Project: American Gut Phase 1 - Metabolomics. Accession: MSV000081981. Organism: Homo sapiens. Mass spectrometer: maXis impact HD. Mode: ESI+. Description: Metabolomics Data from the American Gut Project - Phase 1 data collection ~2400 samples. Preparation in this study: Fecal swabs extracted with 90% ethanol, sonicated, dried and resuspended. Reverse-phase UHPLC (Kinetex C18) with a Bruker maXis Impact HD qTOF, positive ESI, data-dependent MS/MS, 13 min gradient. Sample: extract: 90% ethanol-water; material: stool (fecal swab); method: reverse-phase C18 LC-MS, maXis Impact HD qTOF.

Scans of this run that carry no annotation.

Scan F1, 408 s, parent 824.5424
255.2313	3
256.2349	3
595.3302	2
820.5923	3
821.5934	2
824.5435	100

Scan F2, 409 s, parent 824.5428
255.2323	3
256.2345	2
595.3336	2
820.5874	2
821.5894	1
824.5434	100

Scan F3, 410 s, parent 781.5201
779.5132	100
781.5195	11

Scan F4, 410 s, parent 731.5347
89.0593	5
133.0854	7
177.1116	3
255.2319	100
256.2353	19
257.2364	2
299.2567	1
507.2782	2
713.5051	13
714.5068	5
715.5110	1
731.5344	35

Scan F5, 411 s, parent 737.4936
735.4869	100
737.4933	11

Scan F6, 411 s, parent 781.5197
779.5131	100
781.5203	10

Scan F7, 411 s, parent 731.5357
89.0599	7
133.0862	5
177.1118	3
255.2320	100
256.2352	18
257.2379	2
299.2599	1
507.2798	2
713.5049	9
714.5066	3
731.5355	23

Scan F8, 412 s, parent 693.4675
463.2523	1
691.4611	100
693.4667	10

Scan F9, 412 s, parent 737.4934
507.2779	1
735.4880	100
737.4937	10

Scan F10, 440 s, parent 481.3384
83.0908	2
85.0995	3
87.0432	5
89.0318	2
89.0600	17
95.0855	5
97.1031	3
102.0661	4
103.0706	2
109.0976	2
124.0808	2
133.0857	24
155.0938	2
159.1034	2
177.0488	2
177.1139	15
178.1199	3
191.9922	2
192.9076	2
221.1411	4
223.1523	2
243.1516	2
283.2628	100
284.2659	17
303.3122	2
397.2543	2
417.2115	2
479.3374	5

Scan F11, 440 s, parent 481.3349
83.0847	2
86.1040	1
87.0471	1
89.0599	17
95.0845	1
111.0708	1
131.0717	2
133.0854	26
134.0905	2
146.0954	2
155.1011	5
177.1134	15
195.1246	2
221.1371	5
222.1379	1
239.2371	3
283.2630	100
284.2668	18
285.2692	5
313.2727	1
327.2845	1
395.2675	1
479.3408	1

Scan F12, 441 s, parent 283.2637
81.0664	6
82.0714	6
83.0842	5
85.0633	6
97.1000	8
100.0841	5
107.0891	9
110.0932	6
133.1027	6
147.1193	6
149.1309	5
151.1096	4
165.1609	5
178.1604	6
186.1552	5
187.1511	4
210.1960	6
211.2036	5
242.2818	4
247.2299	5
252.1201	7
259.8898	5
260.9006	8
261.8689	5
264.2387	5
283.2652	100

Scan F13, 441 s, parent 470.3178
89.0554	3
95.0828	4
96.0937	3
97.1009	3
133.0854	6
137.1361	2
144.0770	2
166.0920	4
177.1120	2
185.0137	3
204.0732	2
210.1194	3
238.2260	2
239.2466	4
259.1798	3
283.1779	3
283.2144	3
283.2625	100
284.2675	30
329.2331	5
351.2073	4
353.2335	2
371.3168	3
372.6917	3
385.2171	3
407.2678	3
467.3755	2
470.3113	5

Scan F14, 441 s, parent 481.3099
81.0714	2
83.0862	2
85.1012	2
87.0415	3
89.0593	20
124.0792	1
133.0856	22
144.0787	2
155.1014	3
164.1089	2
175.0939	2
177.1120	14
199.1258	1
199.1679	1
221.1416	3
239.2387	4
265.1638	3
283.2630	89
284.2658	20
285.2719	2
309.1921	2
415.2474	1
437.3434	1
459.2825	1
470.8177	1
478.3129	1
478.8293	1
481.3078	100

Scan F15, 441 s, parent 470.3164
85.1000	3
87.0430	4
89.0592	6
95.0849	3
97.0996	2
123.1159	2
133.0871	3
137.1321	3
138.1329	2
144.0763	3
151.0952	2
166.0901	5
177.1084	2
188.1013	3
189.1634	2
219.2099	2
221.2341	3
239.2323	7
254.1446	3
269.7028	2
283.2628	100
284.2669	22
351.2076	2
377.2117	2
397.2681	2
457.2785	2
467.2776	3
470.3160	6

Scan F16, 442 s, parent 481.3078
83.0865	1
87.0424	1
89.0593	7
95.0871	1
97.1016	1
124.0794	1
133.0855	8
134.0869	2
151.1498	1
155.0968	1
166.0909	1
171.1396	1
175.0971	1
177.1118	5
178.1163	2
199.1710	2
221.1383	1
239.2379	3
243.1530	1
254.1463	1
283.2642	45
284.2649	7
285.2701	1
329.2253	1
470.8196	1
478.8287	1
479.3307	2
481.3070	100

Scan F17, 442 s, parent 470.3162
81.0706	2
83.0858	3
89.0600	3
95.0859	3
133.0855	8
135.1171	3
153.1199	2
166.0890	4
177.1146	6
188.1035	8
239.2363	9
283.2087	3
283.2643	100
284.2665	23
285.2780	3
285.9347	2
307.2691	2
351.2164	4
377.2054	3
397.2540	3
428.2663	2
443.2628	2
461.7699	2
467.2974	3
468.2776	3

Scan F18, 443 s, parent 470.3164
89.0588	7
95.0835	12
121.0980	7
122.0678	11
133.0839	21
139.1509	7
144.0778	7
149.1343	8
166.0887	8
168.1393	10
188.0793	10
219.1245	7
221.1375	12
221.2215	7
239.2372	20
240.2336	7
281.2538	12
283.2646	100
284.2651	51
287.2678	7
288.7267	7
327.2844	7
333.1857	8
377.2316	7
397.2640	9
413.2572	7
467.3952	9
468.3307	11

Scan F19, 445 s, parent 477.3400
79.0567	6
81.0679	5
97.0983	13
98.9868	6
102.0668	6
143.1031	6
157.1223	27
158.1255	6
233.1745	7
255.2348	100
256.2331	44
256.3091	7
262.1902	9
283.2253	6
283.2655	31
303.0500	8
304.0408	5
324.3229	5
331.2476	6
376.1346	8
417.7424	6
418.2478	7
418.7434	9
459.3531	6
471.2500	7
474.3115	7
474.4254	7
475.3915	7

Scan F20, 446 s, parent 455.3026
98.9853	5
122.1011	4
133.0859	8
166.0922	7
178.9420	4
207.0363	3
235.1859	7
239.1663	5
240.1401	4
263.2395	7
273.2577	7
280.2249	6
283.2080	5
284.2666	6
307.2622	5
367.2203	5
395.7264	5
417.3308	8
433.0438	5
455.2983	100

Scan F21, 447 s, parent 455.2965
89.0607	9
98.9883	5
137.0092	3
140.9824	4
182.0971	4
191.0689	4
201.1637	4
208.0964	4
239.1229	4
239.2348	4
241.0705	3
255.2365	9
256.2439	5
285.1855	5
294.1320	4
300.1448	4
333.3411	6
346.1320	3
388.2006	4
395.7285	8
398.7599	4
409.3217	3
415.1873	3
431.2688	3
434.3623	5
453.3229	4
453.6526	5
455.2968	100

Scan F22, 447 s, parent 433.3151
98.9838	44
116.9917	5
126.0900	5
130.1146	6
133.0872	5
139.9855	5
156.9978	5
161.0764	7
161.1365	5
163.9594	7
170.0470	5
205.1027	8
245.9967	5
255.2306	100
256.2357	41
283.2428	5
283.2696	6
284.2707	8
307.2631	7
311.2998	6
355.2812	13
356.2974	5
373.2259	8
410.2813	6
413.2749	6
416.2110	5
416.3543	4
431.2721	5

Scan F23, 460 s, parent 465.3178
95.0856	9
98.9806	6
133.0818	8
227.1763	9
255.2293	7
266.2004	6
276.1586	8
283.2671	6
297.2761	8
298.0834	8
331.0617	8
337.1633	7
345.2812	14
357.0762	5
370.2139	9
377.2817	10
378.2016	9
398.3267	5
405.3012	6
463.3002	6
463.3956	8
465.3238	100

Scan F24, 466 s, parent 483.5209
83.0737	5
85.0991	9
89.0586	5
97.1042	10
112.1196	6
123.0437	5
139.1519	4
145.8561	7
155.1801	9
164.1537	6
199.1667	5
221.1337	5
232.9783	5
237.2549	7
257.2430	5
278.1985	9
282.2751	5
289.2509	6
329.2698	5
349.8264	9
368.3985	5
395.2246	6
429.3508	5
437.5133	5
441.2201	5
481.2610	5
481.3514	100
481.8134	5

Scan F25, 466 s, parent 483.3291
83.0849	4
85.0854	4
89.0598	4
99.1187	6
113.1272	3
133.0885	9
139.1431	3
141.1569	4
161.1283	4
186.8019	3
202.1353	3
213.0742	5
215.0545	3
227.2007	3
228.2356	4
282.1710	5
295.0757	4
309.2892	3
310.3148	3
313.1601	5
313.2746	3
351.1937	3
463.4022	4
465.2927	5
479.0909	5
481.2578	6
481.3508	100
483.3271	100

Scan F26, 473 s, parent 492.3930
85.1018	4
87.0416	3
89.0589	29
109.0990	4
133.0858	14
142.0928	3
143.1013	4
155.0987	4
168.1094	3
171.1352	3
177.1090	10
199.1677	10
221.1437	5
240.2057	3
267.2645	4
283.2621	9
297.2812	24
298.2823	4
299.2871	4
311.2929	100
312.2973	12
313.2986	4
321.1257	3
323.1496	3
441.2705	3
459.0264	3
460.2809	3
485.3500	3

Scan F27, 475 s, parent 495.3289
85.1031	2
87.0466	7
88.0474	2
89.0593	21
97.1009	1
123.1179	1
124.0778	1
133.0851	18
146.0962	2
155.1003	4
175.0952	1
177.1114	8
221.1375	4
232.1383	1
267.2673	3
281.9596	1
305.7602	1
311.2943	100
312.2964	32
313.3070	7
362.2686	2
370.4534	2
397.2521	2
415.2728	2
472.4460	1
481.3484	1
484.3363	1
495.3241	95

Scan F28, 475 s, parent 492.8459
81.0691	2
83.0815	2
89.0594	24
124.0798	2
133.0867	14
136.0944	2
173.1579	2
177.1129	3
203.1390	3
221.1367	3
222.1442	3
227.2051	2
232.1233	3
240.7919	2
254.1389	2
267.2718	5
275.2811	2
283.1700	3
283.2618	5
298.1716	2
311.2953	100
312.2998	17
336.9670	2
353.2060	2
382.3399	2
431.3147	2
477.3169	2
484.3279	2

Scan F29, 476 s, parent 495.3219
87.0498	3
111.1141	2
124.0519	3
131.0692	4
133.0878	12
177.1133	8
178.1086	3
207.2135	3
221.1371	4
255.2276	4
256.1822	3
266.0648	3
267.2734	6
310.1781	3
311.2946	50
312.2963	13
313.3002	6
333.0914	3
334.2552	3
415.0866	4
440.4030	3
457.3512	3
459.2706	3
475.3700	3
475.7922	4
485.8312	3
486.2972	3
495.3228	100

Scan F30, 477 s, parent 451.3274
80.0548	8
81.0704	4
85.1038	7
87.0441	5
89.0594	21
90.0618	3
95.0825	3
98.9856	10
107.0700	3
133.0853	44
135.0932	3
141.1287	3
155.0986	4
171.1392	6
174.9985	3
175.0988	4
177.1132	7
178.1097	5
199.1232	4
221.1338	9
227.2006	4
239.1480	9
267.2619	7
309.1963	6
311.2975	100
312.2981	19
318.1926	3
408.1543	4

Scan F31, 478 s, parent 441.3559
87.0445	5
123.1132	3
172.0753	4
180.9194	4
203.1253	3
219.2115	4
232.1294	7
267.2600	3
311.2927	14
312.3018	3
312.9921	3
439.1478	5
439.3152	3
439.3452	2
441.3525	100

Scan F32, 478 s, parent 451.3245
89.0576	12
95.0848	4
97.0876	5
99.1127	10
107.0715	11
133.0845	18
134.0771	5
141.9225	6
148.0729	4
156.0082	7
175.0974	14
177.1142	12
183.1702	13
221.1436	9
265.1671	5
267.1398	6
267.2820	5
284.1781	6
285.1870	7
293.1881	5
311.1960	4
311.2946	100
312.2701	5
312.3009	27
394.7359	6
415.2612	5
436.2561	4
448.7913	5

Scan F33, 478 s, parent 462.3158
81.0660	4
85.1005	4
89.0588	5
133.0825	13
134.0921	9
144.0769	8
151.1302	4
152.1488	4
164.9819	4
177.1149	12
193.1957	4
198.1560	5
202.1225	6
225.0102	5
232.1299	6
249.1182	7
265.1575	4
267.2637	13
268.2751	11
281.0526	5
283.2218	4
283.2643	100
284.2082	6
284.2652	32
311.2961	50
312.2963	18
357.3431	4
399.2676	5

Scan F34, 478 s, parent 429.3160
89.0608	19
98.9833	6
99.1186	9
133.0840	32
140.1466	10
155.1027	12
171.1308	16
175.0978	9
177.1144	28
179.1161	8
179.1565	5
193.1215	5
219.0803	8
249.2541	6
267.2738	21
283.2718	10
309.2714	6
311.2358	6
311.2951	100
312.2708	6
312.2958	24
313.2998	11
328.2052	8
371.2261	9
383.3225	6
387.2750	6
420.9749	7
427.3015	7

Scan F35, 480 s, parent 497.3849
99.1145	38
105.0709	30
123.1152	37
131.0811	37
133.0826	43
164.1404	40
171.1428	75
173.0184	53
179.1824	38
189.0897	60
200.0101	33
221.1416	32
246.1841	43
267.2632	42
284.2576	37
311.2933	42
312.3024	32
316.1294	37
331.1844	43
333.1996	100
370.0245	33
379.1425	43
453.2244	38
453.3842	27
495.3782	32
495.4926	33
495.5528	28

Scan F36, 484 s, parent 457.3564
83.0857	7
89.0590	4
97.1027	5
124.0785	6
147.1166	4
164.1511	6
218.1531	5
309.0726	5
311.2946	98
312.1539	5
312.3019	22
313.2988	5
336.2948	3
344.2762	4
354.9901	5
381.3204	7
383.3040	3
397.3329	4
439.3756	6
442.1516	6
442.2747	4
452.1631	9
454.3853	5
455.3437	6
455.3745	6
457.3503	100

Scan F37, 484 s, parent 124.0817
83.0619	10
124.0849	100

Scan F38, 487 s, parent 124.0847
123.0904	4
123.9628	12
124.0877	100

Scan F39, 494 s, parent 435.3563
86.1044	4
95.0878	5
98.9841	100
116.9953	3
125.0429	3
166.0643	5
169.1952	6
197.0079	4
201.0432	3
213.0081	3
214.1698	3
231.0093	3
248.0192	4
255.2263	2
268.1617	3
278.2641	3
311.2930	14
317.2721	3
343.1169	3
392.2681	3
419.2560	3
433.2851	9
433.5187	3

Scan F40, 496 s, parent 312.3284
85.1005	29
89.0612	55
123.1166	49
159.1176	100
163.1113	44
188.1047	29
195.1796	67
209.1889	69
214.8709	33
265.2162	58
270.2853	38
277.1764	45
310.3124	58

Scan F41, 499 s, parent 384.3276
87.0418	5
149.1304	8
161.0587	6
173.1286	4
189.1671	7
239.0861	6
243.8750	8
299.2746	8
337.2246	5
338.3408	13
366.3471	5
382.3158	20
384.3300	100

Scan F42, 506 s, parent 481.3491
123.1169	6
127.1472	6
187.9823	9
200.1653	8
202.0873	8
303.3074	9
308.2144	5
327.2865	5
342.8163	6
362.3500	5
396.1565	7
418.4891	5
422.2986	6
450.2979	5
479.2080	5
481.3451	100

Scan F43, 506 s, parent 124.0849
83.0599	4
124.0862	100

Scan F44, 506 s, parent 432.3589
79.0546	8
80.9736	7
98.9838	100
110.0750	11
116.9993	14
125.0952	8
133.0872	9
151.0743	18
153.0518	7
164.0784	8
166.0873	8
167.0669	10
175.0690	7
179.1028	6
191.1057	29
197.0201	7
210.9741	7
213.0190	8
227.1992	7
232.9956	9
236.1423	8
254.2852	7
267.1016	7
283.2628	9
311.2857	11
315.2837	7
355.0795	7
432.3597	25

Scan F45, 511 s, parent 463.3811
133.0873	8
135.1175	10
139.0718	14
177.0942	18
177.1270	10
198.1584	10
199.1334	10
223.0661	18
227.1954	23
236.0808	8
274.2234	11
297.0787	19
311.2962	100
312.2965	68
340.3159	11
341.3356	8
344.3424	10
369.2328	10
385.2966	11
386.3435	7
402.2308	7
428.3666	9
443.3601	7
445.3674	27
446.3743	8
447.3999	11
461.1859	12
461.8250	11

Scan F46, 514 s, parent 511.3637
115.0765	4
117.0931	7
137.0999	4
175.1307	13
177.1353	3
193.1090	3
223.2361	3
227.1788	3
227.2020	4
229.0870	4
233.1732	4
254.2439	4
256.2673	4
270.0383	4
283.1741	3
283.2553	5
291.2112	4
297.2070	3
311.2927	3
313.3017	3
381.2853	3
396.2638	4
422.3535	4
435.3333	4
449.8062	5
495.3976	3
509.2854	11
511.3607	100

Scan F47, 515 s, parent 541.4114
87.0438	7
107.0688	2
142.0264	2
175.1292	3
199.1284	3
204.1286	2
221.1208	3
251.2025	3
256.2273	3
263.2660	2
268.9886	3
275.1093	3
282.2784	7
283.2836	9
287.0111	2
300.3165	2
321.3282	2
357.0703	4
371.9851	3
483.3824	2
530.2816	3
537.3982	3
538.2372	2
538.3364	3
538.5406	2
539.3903	11
539.5393	3
541.4077	100

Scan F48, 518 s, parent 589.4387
85.1028	24
108.0874	18
115.0727	21
115.1118	90
117.0898	78
121.0981	15
145.1238	22
173.1570	64
175.1331	63
227.2011	100
228.2016	26
229.2182	14
233.1760	18
234.8157	15
261.1723	14
265.1714	18
267.9409	14
291.2178	20
303.0280	14
310.3107	47
339.3438	17
466.3929	16
531.3510	14
558.0213	17
586.0440	44
586.4200	44
586.9139	26
587.4134	55

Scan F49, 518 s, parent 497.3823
98.9829	10
111.1138	3
116.9084	3
128.1149	2
133.0935	5
151.1393	4
203.1230	3
215.1250	5
229.2144	3
289.1663	5
312.3102	2
319.3376	4
394.8361	2
435.3524	3
436.3623	4
441.2119	2
476.4074	2
478.2639	3
479.2073	2
494.5618	9
495.2238	3
495.4168	3
495.4518	5
495.5753	4
495.8353	4
497.3810	100

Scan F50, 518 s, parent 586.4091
81.0686	10
86.0626	21
99.0835	9
108.0844	9
115.0740	22
115.1112	36
117.0924	34
123.1188	8
171.1103	9
171.1412	11
173.1619	14
175.1332	23
195.2196	8
227.1677	11
227.2002	100
228.2058	10
246.9167	9
251.1923	9
256.2384	11
283.2599	10
309.2771	13
310.2979	8
346.3530	10
526.4164	10
526.4862	9
558.0187	24
584.4024	10
586.4019	29

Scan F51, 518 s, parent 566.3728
117.0528	10
117.0904	17
146.0911	6
147.0981	5
175.1300	8
177.1092	10
184.1777	8
211.1887	5
227.1998	74
228.1930	7
233.0757	5
239.2155	5
241.1505	6
256.2374	6
282.2802	25
283.2793	9
299.3027	9
310.3124	20
323.2100	5
327.3376	11
359.2708	6
413.3237	5
417.2333	6
550.5646	5
550.7919	6
563.8932	8
564.4769	5
566.3732	100
